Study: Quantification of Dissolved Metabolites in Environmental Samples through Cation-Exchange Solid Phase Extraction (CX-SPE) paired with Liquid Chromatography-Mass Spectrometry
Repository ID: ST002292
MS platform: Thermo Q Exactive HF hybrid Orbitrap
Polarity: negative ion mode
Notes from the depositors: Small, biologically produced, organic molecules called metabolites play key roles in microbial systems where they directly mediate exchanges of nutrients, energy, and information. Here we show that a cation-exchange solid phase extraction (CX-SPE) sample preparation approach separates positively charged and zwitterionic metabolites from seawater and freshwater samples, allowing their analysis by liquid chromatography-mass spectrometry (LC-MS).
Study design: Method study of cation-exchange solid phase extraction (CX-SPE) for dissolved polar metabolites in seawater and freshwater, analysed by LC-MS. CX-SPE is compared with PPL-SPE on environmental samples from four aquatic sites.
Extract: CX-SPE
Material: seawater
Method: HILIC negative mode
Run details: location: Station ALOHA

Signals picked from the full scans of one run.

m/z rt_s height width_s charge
185.046 916 5.2e4 18 -
176.046 916 5.0e4 32 -
255.100 916 5.0e4 16 -
215.094 916 4.6e4 35 -
223.987 918 6.0e4 11 -
61.027 919 6.2e4 18 -
286.913 919 4.9e4 49 -
155.036 919 4.6e4 40 -
134.864 919 4.4e4 39 -
157.011 921 4.4e4 14 -
239.140 922 4.7e4 72 -
336.328 922 4.6e4 21 -
436.835 922 4.6e4 48 -
206.047 923 9.6e4 100 -
243.992 924 2.0e5 17 -
242.176 925 5.2e4 67 -
212.134 927 5.6e4 5 -
232.925 928 1.2e5 36 -
121.043 928 6.0e4 4 -
61.027 928 5.6e4 27 -
132.867 929 6.0e4 42 -
150.970 930 5.6e4 13 -
87.044 931 1.8e5 449 -
194.940 931 4.8e4 23 -
166.965 931 4.8e4 14 -
173.957 933 1.7e5 55 -
330.871 933 8.7e4 59 -
125.899 933 6.6e4 48 -
90.009 934 3.7e5 5 -
66.009 934 3.1e5 5 -
108.019 934 2.6e5 10 -
61.115 934 1.5e5 10 -
69.008 934 1.2e5 4 -
191.093 934 1.1e5 9 -
174.067 934 9.7e4 16 -
166.062 934 9.3e4 31 -
200.057 934 8.2e4 13 -
142.040 934 8.0e4 5 -
211.074 934 6.7e4 10 -
115.014 934 5.2e4 14 -
218.105 934 5.1e4 6 -
255.100 934 4.9e4 17 -
218.068 934 4.7e4 11 -
224.094 934 4.4e4 77 -
370.864 935 5.9e4 37 -
211.279 935 4.9e4 48 -
61.996 936 2.7e5 11 -
146.965 936 4.6e4 44 -
122.071 936 4.4e4 21 -
189.040 937 1.5e5 12 -
141.000 937 1.3e5 28 -
139.006 938 8.7e4 71 -
174.954 939 9.1e4 64 -
212.132 939 5.3e4 10 -
61.115 940 1.2e5 9 -
61.008 942 4.4e4 20 -
122.035 946 2.6e5 11 -
195.992 946 2.5e5 12 -
61.996 948 2.7e5 4 -
114.935 948 7.7e4 8 -
272.019 948 5.2e4 75 -
175.024 951 2.4e5 12 -
141.000 952 1.2e5 35 -
61.115 955 1.3e5 25 -
162.893 956 3.3e5 17 -
238.870 956 1.9e5 15 -
318.849 956 7.7e4 13 -
240.871 957 2.6e5 17 -
160.892 957 2.3e5 16 -
159.893 957 2.2e5 17 -
161.893 957 1.6e5 17 -
237.871 957 1.6e5 18 -
234.872 957 1.5e5 16 -
164.895 957 1.3e5 16 -
242.873 957 1.0e5 15 -
239.871 957 1.0e5 18 -
316.848 957 5.8e4 13 -
156.894 958 1.9e5 19 -
236.870 958 9.1e4 18 -
114.935 959 9.0e4 4 -
125.899 959 6.6e4 15 -
61.004 959 4.5e4 21 -
66.009 960 2.9e5 4 -
65.997 960 2.0e5 10 -
210.078 960 1.2e5 9 -
69.008 960 1.2e5 9 -
158.892 960 1.1e5 17 -
104.024 960 1.0e5 4 -
76.003 960 9.6e4 7 -
108.039 960 9.2e4 11 -
135.067 960 8.0e4 18 -
174.078 960 6.2e4 14 -
117.020 960 5.9e4 6 -
177.041 960 5.6e4 6 -
137.054 960 5.4e4 8 -
240.089 960 5.1e4 14 -
84.044 960 5.0e4 14 -
218.068 960 4.6e4 21 -
116.982 962 9.7e4 36 -
215.094 962 4.7e4 8 -
